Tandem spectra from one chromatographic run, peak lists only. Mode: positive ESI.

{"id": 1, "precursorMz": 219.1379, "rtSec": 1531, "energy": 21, "peaks": [[72.0369,16],[83.0193,17],[92.9073,17],[107.9798,15],[202.0780,100],[203.0871,16],[219.1379,66]]}

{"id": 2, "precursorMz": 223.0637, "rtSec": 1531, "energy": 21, "peaks": [[79.1145,12],[149.0235,19],[189.0107,14],[202.0779,54],[203.0847,21],[223.0638,100]]}

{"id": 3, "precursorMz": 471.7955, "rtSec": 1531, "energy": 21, "peaks": [[56.0380,16],[202.0777,100],[203.0837,22],[205.9817,17],[227.1701,15],[325.9558,17],[350.9988,16]]}

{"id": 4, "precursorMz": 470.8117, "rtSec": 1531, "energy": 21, "peaks": [[100.9962,22],[142.0747,19],[148.1209,17],[202.0780,100],[263.0663,20],[307.8643,20],[376.1477,18]]}

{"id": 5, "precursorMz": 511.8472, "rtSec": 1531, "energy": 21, "peaks": [[74.8330,17],[83.6062,17],[182.4575,16],[186.8936,20],[202.0774,100]]}

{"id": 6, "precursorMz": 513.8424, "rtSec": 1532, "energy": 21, "peaks": [[61.9907,22],[64.0043,18],[89.9029,22],[113.0580,21],[126.9675,18],[153.8756,19],[186.8981,19],[202.0778,100],[203.0824,21],[303.9079,24],[383.7585,18],[384.2240,18],[390.3368,18]]}

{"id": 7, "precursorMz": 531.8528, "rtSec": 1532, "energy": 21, "peaks": [[58.2843,14],[66.8421,15],[128.5120,15],[169.7015,16],[202.0779,100],[232.3870,16],[237.6423,19],[315.2139,15],[454.6358,16],[464.2631,21]]}

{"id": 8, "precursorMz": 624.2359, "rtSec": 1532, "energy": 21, "peaks": [[120.0862,25],[202.0771,100],[221.0841,45],[239.0955,39],[295.1028,38],[399.4424,19],[624.2352,86]]}

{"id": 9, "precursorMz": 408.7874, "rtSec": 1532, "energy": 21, "peaks": [[66.9456,20],[86.0291,18],[202.0782,100],[203.0824,18],[267.3316,18],[309.1693,18]]}

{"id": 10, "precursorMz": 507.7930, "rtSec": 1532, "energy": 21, "peaks": [[66.0955,16],[90.1232,15],[91.9938,17],[117.1463,17],[180.8275,16],[202.0779,100],[259.1927,22],[353.4236,18],[452.9991,19],[457.9336,18]]}

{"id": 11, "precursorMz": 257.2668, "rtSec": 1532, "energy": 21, "peaks": [[62.0625,5],[65.9688,6],[66.9973,6],[116.9016,6],[257.2669,100]]}

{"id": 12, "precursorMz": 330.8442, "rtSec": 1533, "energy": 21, "peaks": [[108.8517,12],[123.0857,11],[148.0559,11],[201.2101,11],[203.0854,100],[277.3186,11],[308.2557,11],[315.6983,10],[330.8430,15]]}

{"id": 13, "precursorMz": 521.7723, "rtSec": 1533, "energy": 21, "peaks": [[73.0739,83],[105.0565,100],[138.8289,74],[162.1711,86],[170.1473,97],[265.2920,79],[355.0602,79]]}

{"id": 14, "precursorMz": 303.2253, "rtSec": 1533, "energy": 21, "peaks": [[80.9965,27],[89.0890,27],[97.0364,27],[102.1278,100],[159.0349,25],[178.0383,25],[201.0695,30],[230.7621,26],[235.8557,31]]}

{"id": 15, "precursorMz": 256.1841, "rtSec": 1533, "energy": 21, "peaks": [[63.9137,1],[91.1233,1],[126.1282,1],[155.0331,1],[180.0990,2],[189.0381,1],[194.0094,13],[203.0854,14],[256.1843,100]]}

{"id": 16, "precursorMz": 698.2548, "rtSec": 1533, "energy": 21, "peaks": [[80.9887,13],[96.0890,16],[116.0440,17],[134.9590,14],[166.0300,16],[211.2529,15],[221.0842,22],[225.0434,25],[239.0947,35],[295.1038,41],[369.1224,36],[600.3343,16],[610.1503,14],[698.2565,100]]}

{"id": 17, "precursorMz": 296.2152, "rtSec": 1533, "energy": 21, "peaks": [[84.9778,6],[90.9768,15],[125.1074,19],[207.1856,43],[296.2155,100]]}

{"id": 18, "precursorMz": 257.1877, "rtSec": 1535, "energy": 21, "peaks": [[86.9423,10],[112.8422,9],[173.1829,10],[212.8990,11],[216.8030,12],[225.7573,11],[257.1874,100]]}

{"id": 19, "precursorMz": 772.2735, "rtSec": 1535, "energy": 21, "peaks": [[203.0852,100],[214.8653,17],[292.2693,15],[386.4455,16],[772.2685,26]]}

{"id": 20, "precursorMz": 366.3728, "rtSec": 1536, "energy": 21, "peaks": [[164.8847,19],[277.8902,23],[311.8928,21],[340.2905,17],[366.3730,100]]}

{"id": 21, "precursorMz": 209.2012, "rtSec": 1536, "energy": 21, "peaks": [[149.0230,3],[209.2011,100]]}

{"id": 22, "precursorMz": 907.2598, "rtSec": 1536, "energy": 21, "peaks": [[149.0452,92],[303.6863,94],[314.2678,92],[620.6630,94],[662.1425,100],[819.7160,96]]}

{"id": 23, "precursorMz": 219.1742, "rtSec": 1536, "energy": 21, "peaks": [[110.8721,6],[219.1744,100]]}

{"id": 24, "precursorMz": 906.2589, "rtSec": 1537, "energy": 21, "peaks": [[147.9569,19],[190.8019,20],[196.0264,17],[225.0426,22],[272.2274,17],[281.0530,22],[299.0618,33],[302.7762,17],[316.2288,22],[355.0695,41],[359.0298,19],[429.0888,38],[805.2267,19],[906.2593,100]]}

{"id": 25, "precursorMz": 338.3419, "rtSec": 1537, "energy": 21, "peaks": [[183.1368,13],[196.8654,14],[203.0852,88],[261.1822,13],[313.3878,11],[338.3415,100]]}

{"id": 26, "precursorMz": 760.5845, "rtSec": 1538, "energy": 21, "peaks": [[149.0449,34],[184.0737,33],[203.0851,100],[239.0946,25],[281.0518,43],[299.0623,64],[300.0630,25],[301.0595,41],[341.0183,22],[355.0687,38],[357.0673,27],[417.0350,20],[505.1078,31],[760.5829,27]]}

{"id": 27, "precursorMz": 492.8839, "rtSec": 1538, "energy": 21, "peaks": [[78.0970,18],[95.0618,19],[102.1275,100],[139.1673,19],[147.8430,18],[157.0271,22],[158.9641,68],[166.0658,19],[216.1389,24],[233.9817,17],[300.1549,19],[307.0337,18],[367.8872,20],[492.8853,25]]}

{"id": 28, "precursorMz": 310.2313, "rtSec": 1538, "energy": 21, "peaks": [[74.9241,22],[78.0940,25],[123.9528,20],[125.1074,32],[171.0490,24],[173.8026,20],[205.8326,21],[207.1858,75],[241.1584,22],[273.7948,20],[310.2311,100]]}

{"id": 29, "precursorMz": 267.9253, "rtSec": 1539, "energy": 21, "peaks": [[59.0029,36],[67.9047,38],[74.9978,32],[90.0331,40],[90.9768,100],[96.1139,37],[104.8827,33],[214.0376,37],[247.0730,33]]}

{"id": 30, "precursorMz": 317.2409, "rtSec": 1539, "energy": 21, "peaks": [[63.3224,39],[82.4085,34],[84.1520,34],[89.2809,40],[90.0540,33],[102.1278,100],[160.2504,33],[165.4896,41],[167.6752,34]]}

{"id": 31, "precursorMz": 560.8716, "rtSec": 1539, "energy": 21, "peaks": [[85.0478,59],[94.9273,58],[108.8673,59],[158.9638,100],[243.7368,63],[291.8167,59],[308.1891,63],[435.3831,54],[493.2397,68]]}

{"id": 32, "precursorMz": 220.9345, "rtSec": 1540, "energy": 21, "peaks": [[78.9043,14],[82.0077,13],[90.9764,66],[148.9142,12],[151.8740,14],[161.0963,17],[203.0849,100],[203.1056,14],[206.1614,13]]}

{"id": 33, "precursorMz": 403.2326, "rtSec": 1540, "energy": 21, "peaks": [[149.0519,18],[175.0070,21],[203.0849,100],[246.9056,23],[272.8506,18],[366.0238,20]]}

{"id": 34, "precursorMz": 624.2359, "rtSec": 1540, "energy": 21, "peaks": [[221.0839,52],[239.0946,89],[250.2123,39],[279.9310,37],[295.1034,44],[362.4388,39],[369.1227,58],[579.9739,38],[624.2372,100]]}

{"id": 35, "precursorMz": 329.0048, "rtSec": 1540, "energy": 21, "peaks": [[116.8631,18],[135.1118,17],[203.0856,100],[216.9375,18],[233.8831,19],[287.8163,20],[310.0990,18]]}

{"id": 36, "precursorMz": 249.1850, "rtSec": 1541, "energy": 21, "peaks": [[54.8756,29],[59.5781,19],[63.0903,20],[70.5580,20],[86.1812,20],[91.1624,21],[103.9719,21],[115.7095,18],[126.2788,21],[147.3799,24],[166.3454,20],[172.6302,20],[182.4085,18],[249.1848,100]]}

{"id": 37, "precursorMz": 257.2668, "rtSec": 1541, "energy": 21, "peaks": [[77.9575,6],[203.0853,27],[257.2668,100]]}

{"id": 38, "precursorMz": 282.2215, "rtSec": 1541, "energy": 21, "peaks": [[55.9419,18],[90.9769,32],[114.9398,17],[160.1903,21],[177.1217,17],[203.0860,100],[282.2218,76]]}

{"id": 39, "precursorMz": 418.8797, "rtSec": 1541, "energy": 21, "peaks": [[71.0856,19],[72.9934,19],[151.1085,20],[203.0857,100],[379.9962,18],[402.1818,20]]}

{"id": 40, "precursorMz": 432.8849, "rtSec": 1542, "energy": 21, "peaks": [[50.0199,69],[98.9842,100],[197.0007,81],[228.1208,63],[257.7191,67]]}

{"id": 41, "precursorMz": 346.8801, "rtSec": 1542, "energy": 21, "peaks": [[75.0898,38],[76.9662,38],[80.9479,100],[87.8631,43],[173.0924,39],[202.0665,86],[228.1613,42]]}

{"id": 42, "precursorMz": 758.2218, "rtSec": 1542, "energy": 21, "peaks": [[149.0449,9],[221.0846,7],[225.0427,5],[239.0948,6],[281.0512,10],[299.0613,28],[341.0159,4],[344.9760,5],[355.0697,11],[359.0275,16],[415.0355,16],[429.0883,17],[503.1071,12],[758.2213,100]]}

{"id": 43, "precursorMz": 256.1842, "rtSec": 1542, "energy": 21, "peaks": [[125.1069,2],[143.1551,1],[194.0091,10],[256.1841,100]]}

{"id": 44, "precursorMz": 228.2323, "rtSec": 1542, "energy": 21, "peaks": [[102.8694,5],[119.0627,7],[131.8703,7],[159.0743,6],[169.1214,6],[202.0772,39],[203.0835,6],[228.2321,100]]}

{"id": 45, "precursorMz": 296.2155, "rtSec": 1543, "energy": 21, "peaks": [[90.9768,13],[102.9397,6],[125.1074,24],[202.0775,27],[203.0845,7],[207.1856,48],[296.2153,100]]}

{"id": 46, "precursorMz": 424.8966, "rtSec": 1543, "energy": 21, "peaks": [[52.0443,16],[75.0374,15],[82.0509,13],[158.9641,41],[202.0775,100],[203.0860,13],[246.0606,15],[319.0016,16],[374.2618,14],[424.8955,26]]}

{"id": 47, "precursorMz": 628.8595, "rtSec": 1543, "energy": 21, "peaks": [[82.0998,24],[108.0702,22],[155.9601,21],[158.9636,27],[202.0776,100],[302.0196,22],[447.8963,21],[547.5887,23]]}

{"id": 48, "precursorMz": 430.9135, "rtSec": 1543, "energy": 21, "peaks": [[55.9810,17],[76.8732,20],[84.9967,16],[90.9519,17],[91.0533,15],[96.0043,15],[98.9843,28],[158.9644,36],[174.8145,20],[202.0778,100],[294.8793,20]]}

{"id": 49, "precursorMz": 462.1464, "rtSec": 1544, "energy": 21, "peaks": [[76.0546,18],[97.9813,16],[202.0777,100],[300.9379,17]]}

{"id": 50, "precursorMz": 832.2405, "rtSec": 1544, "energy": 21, "peaks": [[149.0455,7],[202.0779,36],[221.0852,8],[237.1705,6],[239.0943,9],[251.1878,6],[281.0509,16],[298.7097,6],[299.0620,20],[304.1342,7],[355.0698,75],[415.0373,12],[429.0866,9],[832.2408,100]]}

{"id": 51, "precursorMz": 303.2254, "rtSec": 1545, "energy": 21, "peaks": [[65.0505,15],[102.1278,44],[145.1125,18],[202.0779,100]]}

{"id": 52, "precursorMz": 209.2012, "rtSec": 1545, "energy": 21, "peaks": [[152.8685,2],[203.0850,10],[209.2011,100]]}

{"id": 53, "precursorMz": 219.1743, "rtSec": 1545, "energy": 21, "peaks": [[55.9833,6],[125.0460,6],[178.9861,6],[203.0854,40],[219.1742,100]]}

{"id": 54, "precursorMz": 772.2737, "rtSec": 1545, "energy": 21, "peaks": [[95.9727,17],[128.9002,16],[167.8298,13],[203.0850,100],[251.8737,15],[335.2709,14],[415.7766,15],[469.9855,14],[744.6663,16],[772.2720,40]]}

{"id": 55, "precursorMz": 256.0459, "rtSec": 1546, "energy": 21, "peaks": [[67.0974,7],[88.0759,7],[110.1480,6],[116.8401,8],[154.0518,7],[194.0091,55],[203.0854,33],[256.0459,100]]}

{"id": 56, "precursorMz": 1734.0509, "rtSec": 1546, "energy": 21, "peaks": [[187.9665,18],[203.0855,100],[218.9354,19],[235.1382,17],[303.7526,19],[380.5480,17],[385.9965,18],[411.7900,18],[623.1650,20],[734.8669,17],[1015.3168,17],[1379.7108,28]]}

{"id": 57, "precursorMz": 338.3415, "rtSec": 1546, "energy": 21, "peaks": [[50.4999,21],[52.4499,26],[53.3604,21],[55.3537,20],[96.1844,25],[112.4529,23],[129.5965,22],[153.5390,23],[169.3547,26],[233.5508,20],[243.1608,21],[266.2220,23],[338.3417,100]]}

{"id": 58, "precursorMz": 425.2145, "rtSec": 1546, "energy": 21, "peaks": [[158.9641,100],[336.0468,20],[414.9533,21],[425.2142,77]]}

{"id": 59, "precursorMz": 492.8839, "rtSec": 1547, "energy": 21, "peaks": [[88.9851,16],[102.1278,100],[111.0510,14],[158.9641,50],[203.0856,90],[210.0006,15],[348.8326,16],[492.8827,19]]}

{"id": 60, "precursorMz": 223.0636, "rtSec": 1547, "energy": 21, "peaks": [[149.0233,20],[149.9261,14],[166.1231,15],[203.0856,100],[223.0637,57]]}

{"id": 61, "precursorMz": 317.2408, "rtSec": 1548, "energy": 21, "peaks": [[66.9871,51],[102.1277,100],[124.9995,47],[205.9036,43],[263.9769,49],[292.2395,40]]}

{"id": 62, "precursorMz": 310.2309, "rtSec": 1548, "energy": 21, "peaks": [[63.0352,15],[68.9023,16],[125.1071,27],[203.0849,66],[207.1862,30],[296.6891,14],[310.2313,100]]}

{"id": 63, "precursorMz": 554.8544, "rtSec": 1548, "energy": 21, "peaks": [[62.7534,96],[86.3659,89],[90.3471,94],[92.5999,99],[108.1527,97],[390.6133,100]]}

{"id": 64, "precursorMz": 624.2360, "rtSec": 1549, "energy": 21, "peaks": [[79.9563,32],[112.9768,30],[161.9068,33],[221.0837,38],[225.0441,32],[239.0953,56],[295.1044,38],[369.1243,43],[622.4132,32],[624.2349,100]]}

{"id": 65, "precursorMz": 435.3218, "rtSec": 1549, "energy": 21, "peaks": [[53.0449,88],[102.9864,100],[155.1951,85],[344.8237,93]]}

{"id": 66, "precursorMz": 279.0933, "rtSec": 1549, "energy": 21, "peaks": [[59.9907,12],[80.9480,16],[95.1013,12],[96.1093,12],[142.9664,14],[149.0232,100],[167.0342,25],[230.0709,14],[236.9189,13],[279.0928,95]]}

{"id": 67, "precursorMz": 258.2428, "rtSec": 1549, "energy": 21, "peaks": [[55.9456,85],[104.0169,100],[142.1581,100],[229.0898,92],[258.2423,89]]}

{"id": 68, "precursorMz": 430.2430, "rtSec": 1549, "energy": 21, "peaks": [[98.9840,64],[99.0321,35],[134.8609,36],[154.9189,32],[158.9643,100],[174.1122,35],[179.1302,34],[179.1401,32],[361.4307,33],[430.2444,47]]}

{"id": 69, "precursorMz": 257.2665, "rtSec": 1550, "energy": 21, "peaks": [[108.0611,7],[126.8467,7],[224.0137,8],[257.2670,100]]}

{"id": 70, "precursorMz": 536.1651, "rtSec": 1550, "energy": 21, "peaks": [[114.0267,23],[187.9090,25],[299.0621,50],[415.0403,26],[503.1082,31],[536.1652,100]]}

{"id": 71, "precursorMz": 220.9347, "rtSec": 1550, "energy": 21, "peaks": [[90.9769,100],[109.0924,25],[220.9345,35]]}

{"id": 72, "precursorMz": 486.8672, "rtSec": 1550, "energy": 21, "peaks": [[73.8983,81],[173.0617,100],[256.9855,91],[271.2751,90]]}

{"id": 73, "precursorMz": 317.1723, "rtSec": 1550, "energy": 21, "peaks": [[56.9199,27],[102.1279,84],[131.9585,33],[139.0052,28],[299.1647,32],[317.1736,100]]}

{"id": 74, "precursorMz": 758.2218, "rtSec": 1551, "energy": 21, "peaks": [[167.0555,4],[203.0861,17],[221.0844,9],[225.0431,8],[239.0948,7],[281.0513,11],[299.0618,33],[341.0182,5],[355.0702,16],[359.0276,14],[415.0369,11],[429.0872,16],[503.1075,11],[758.2214,100]]}

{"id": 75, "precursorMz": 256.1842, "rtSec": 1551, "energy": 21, "peaks": [[65.9607,2],[88.0753,1],[116.8373,2],[194.0091,10],[256.1841,100]]}

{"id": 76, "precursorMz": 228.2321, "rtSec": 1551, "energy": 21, "peaks": [[55.0814,6],[105.1459,6],[203.0856,38],[228.2323,100]]}

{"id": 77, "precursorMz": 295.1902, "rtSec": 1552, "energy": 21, "peaks": [[50.9967,21],[64.0375,19],[90.9767,98],[139.9454,19],[154.0326,20],[158.9642,52],[172.0444,20],[203.0854,100],[221.1167,22],[295.1905,82]]}

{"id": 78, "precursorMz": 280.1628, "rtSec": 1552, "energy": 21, "peaks": [[52.1254,83],[53.4888,85],[55.1926,94],[60.2898,86],[65.2130,92],[72.3682,94],[73.4036,85],[158.5694,100],[208.7222,85],[217.1290,97]]}

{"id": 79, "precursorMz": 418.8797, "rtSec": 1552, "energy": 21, "peaks": [[203.0858,100],[245.7772,16],[342.9624,16],[364.7188,16]]}

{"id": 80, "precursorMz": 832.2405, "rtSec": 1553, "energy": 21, "peaks": [[118.0708,7],[185.8476,5],[221.0845,9],[239.0944,6],[281.0506,8],[299.0624,21],[355.0697,62],[359.0269,10],[415.0383,7],[429.0909,10],[482.4759,7],[503.1068,6],[832.2403,100]]}

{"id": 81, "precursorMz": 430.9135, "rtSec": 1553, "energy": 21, "peaks": [[60.9863,15],[98.9844,23],[158.9642,58],[199.8124,15],[203.0860,100],[203.2097,15],[309.3053,16],[360.0288,16]]}

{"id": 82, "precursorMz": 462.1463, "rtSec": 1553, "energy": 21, "peaks": [[61.0466,18],[88.0941,19],[158.9649,17],[187.0441,21],[203.0854,100],[245.2227,19],[293.8690,18],[320.8031,17],[353.8044,21],[384.3949,19]]}

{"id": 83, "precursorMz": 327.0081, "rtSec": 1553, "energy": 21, "peaks": [[74.9324,84],[135.1666,71],[153.1118,75],[189.0323,75],[222.0484,79],[235.8649,76],[272.8254,100]]}

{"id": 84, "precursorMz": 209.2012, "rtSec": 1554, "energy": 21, "peaks": [[88.9295,2],[132.9377,2],[133.8914,2],[209.2012,100]]}

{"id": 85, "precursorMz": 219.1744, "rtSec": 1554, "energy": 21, "peaks": [[66.9913,5],[122.8901,5],[134.8539,4],[173.1062,5],[184.2205,5],[219.1742,100]]}

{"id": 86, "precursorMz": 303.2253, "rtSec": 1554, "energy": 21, "peaks": [[102.1278,100],[104.9457,33],[114.1115,34],[201.0696,35],[264.7584,31]]}

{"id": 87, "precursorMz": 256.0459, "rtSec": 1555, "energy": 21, "peaks": [[53.0584,6],[88.0756,9],[151.9637,7],[194.0094,54],[202.0778,56],[256.0461,100]]}

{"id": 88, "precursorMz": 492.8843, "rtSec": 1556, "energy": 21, "peaks": [[99.8986,17],[102.1279,84],[158.9642,61],[202.0777,100],[203.0831,19],[469.8218,18],[492.8842,42]]}

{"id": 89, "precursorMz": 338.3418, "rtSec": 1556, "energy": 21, "peaks": [[69.0139,13],[70.0856,14],[122.9831,16],[130.9839,15],[171.0743,13],[176.9449,14],[202.0774,88],[232.2254,14],[289.3458,13],[327.9192,13],[338.3419,100]]}

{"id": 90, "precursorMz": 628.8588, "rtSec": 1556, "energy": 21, "peaks": [[81.0097,15],[105.0280,16],[106.1031,17],[158.9640,25],[202.0776,100],[406.7889,16],[472.8242,18]]}

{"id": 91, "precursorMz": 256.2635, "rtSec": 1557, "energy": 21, "peaks": [[53.9867,1],[149.9416,1],[152.1349,1],[194.0094,9],[202.0777,7],[209.7689,1],[256.2635,100]]}

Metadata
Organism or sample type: Homo sapiens; human cytomegalovirus
MS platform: Thermo Orbitrap Exploris 240
Preparation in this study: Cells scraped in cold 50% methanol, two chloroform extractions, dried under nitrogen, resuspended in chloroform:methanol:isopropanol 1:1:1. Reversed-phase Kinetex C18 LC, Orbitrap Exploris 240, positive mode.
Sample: treatment: HCMV infection with phosphonoacetic acid; strain: primary human foreskin fibroblasts (HFF); method: positive mode, reversed phase C18; time: 72 hours post infection; material: cultured primary fibroblast cells; dose: 100 ug/mL
Title: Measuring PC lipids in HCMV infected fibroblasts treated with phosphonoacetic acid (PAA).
